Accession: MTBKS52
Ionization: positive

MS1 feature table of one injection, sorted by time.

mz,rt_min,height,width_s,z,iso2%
445.080,4.16,3.8e1,4,-,-
1186.123,4.16,2.3e1,3,-,-
566.823,4.17,8.5e1,3,-,-
664.028,4.17,5.0e1,3,-,-
665.032,4.17,4.0e1,4,-,-
1746.184,4.17,3.1e1,4,-,-
900.076,4.17,2.3e1,3,-,-
584.073,4.17,1.9e1,4,-,-
665.020,4.18,3.6e1,6,1,-
181.048,4.19,7.2e1,3,-,-
159.101,4.19,6.7e1,3,-,-
314.050,4.19,1.5e1,3,-,-
373.227,4.20,1.7e1,3,-,-
597.123,4.21,7.7e1,2,-,-
111.024,4.21,2.1e1,9,-,-
634.176,4.22,7.8e1,4,-,-
757.158,4.22,7.7e1,6,1,-
158.004,4.22,3.8e1,3,-,-
186.954,4.23,2.7e1,7,-,-
331.156,4.25,1.9e1,5,-,-
362.084,4.25,4.0e1,2,-,-
128.954,4.25,3.4e1,7,-,-
168.067,4.25,3.3e1,2,-,-
1837.222,4.28,7.9e1,2,-,-
1783.305,4.28,6.5e1,4,-,-
529.016,4.29,4.4e1,4,-,-
1212.191,4.29,3.8e1,3,-,-
1240.136,4.29,1.7e1,3,-,-
518.187,4.30,5.8e1,4,-,-
618.098,4.30,4.9e1,5,-,-
1060.423,4.30,4.5e1,3,-,-
141.960,4.30,3.4e1,3,-,-
339.053,4.30,3.0e1,3,-,-
1246.126,4.30,2.7e1,2,-,-
346.221,4.30,2.0e1,4,-,-
325.030,4.30,1.8e1,5,-,-
610.222,4.31,2.3e1,4,-,-
577.110,4.32,6.8e1,3,-,-
279.159,4.32,4.8e1,2,-,-
666.161,4.33,4.3e1,4,-,-
111.024,4.33,3.5e1,3,-,-
540.151,4.33,1.7e1,5,-,-
482.196,4.34,7.7e1,4,-,-
130.971,4.35,4.2e1,6,-,-
627.118,4.35,1.7e1,4,-,-
609.236,4.36,2.5e1,3,-,-
741.146,4.36,6.0e1,4,-,-
811.047,4.38,8.7e1,3,-,-
779.119,4.38,7.1e1,3,-,-
105.038,4.38,4.9e1,3,-,-
128.953,4.38,3.0e1,4,-,-
209.082,4.38,1.6e1,3,-,-
756.123,4.39,8.2e1,3,-,-
1513.243,4.39,8.2e1,2,-,-
761.146,4.39,7.8e1,3,-,-
771.140,4.40,5.3e1,4,-,-
1381.231,4.40,4.9e1,3,-,-
1436.167,4.40,2.4e1,3,-,-
628.918,4.41,9.0e1,4,-,-
663.083,4.41,3.8e1,5,-,-
809.116,4.41,3.7e1,3,-,-
803.130,4.41,2.2e1,4,-,-
177.052,4.41,1.6e1,7,-,-
1573.253,4.41,8.6e1,2,-,-
1250.232,4.41,4.3e1,3,-,-
1433.211,4.41,1.7e1,4,-,-
1302.139,4.42,9.3e1,3,1,62
801.121,4.42,5.8e1,6,-,-
663.069,4.42,3.4e1,6,-,-
842.060,4.42,2.7e1,4,1,-
1467.138,4.42,2.1e1,3,-,-
820.125,4.43,4.8e1,3,-,-
559.006,4.43,2.3e1,5,-,-
580.119,4.44,3.3e1,6,-,-
611.117,4.47,8.2e1,7,-,-
736.682,4.47,5.1e1,4,3,-
158.000,4.47,2.4e1,5,-,-
497.197,4.48,2.8e1,5,-,-
496.178,4.49,7.6e1,5,-,-
771.150,4.50,8.8e1,3,-,-
772.127,4.50,2.9e1,5,-,-
536.187,4.51,7.3e1,3,-,-
360.191,4.51,2.8e1,3,-,-
112.021,4.51,1.8e1,3,-,-
777.027,4.52,4.2e1,4,-,-
128.956,4.52,3.8e1,8,-,-
1365.156,4.52,4.6e1,2,-,-
778.029,4.53,3.5e1,4,-,-
705.080,4.53,2.5e1,3,-,-
581.124,4.53,2.0e1,5,-,-
627.125,4.54,4.2e1,2,-,-
102.018,4.55,1.7e1,11,-,-
711.119,4.56,4.4e1,5,-,-
637.132,4.56,2.5e1,5,-,-
480.196,4.58,2.9e1,6,-,-
302.199,4.58,4.7e1,3,-,-
316.207,4.59,4.0e1,2,-,-
158.004,4.59,3.9e1,8,-,-
756.259,4.60,3.1e1,7,-,-
186.957,4.60,2.7e1,14,-,-
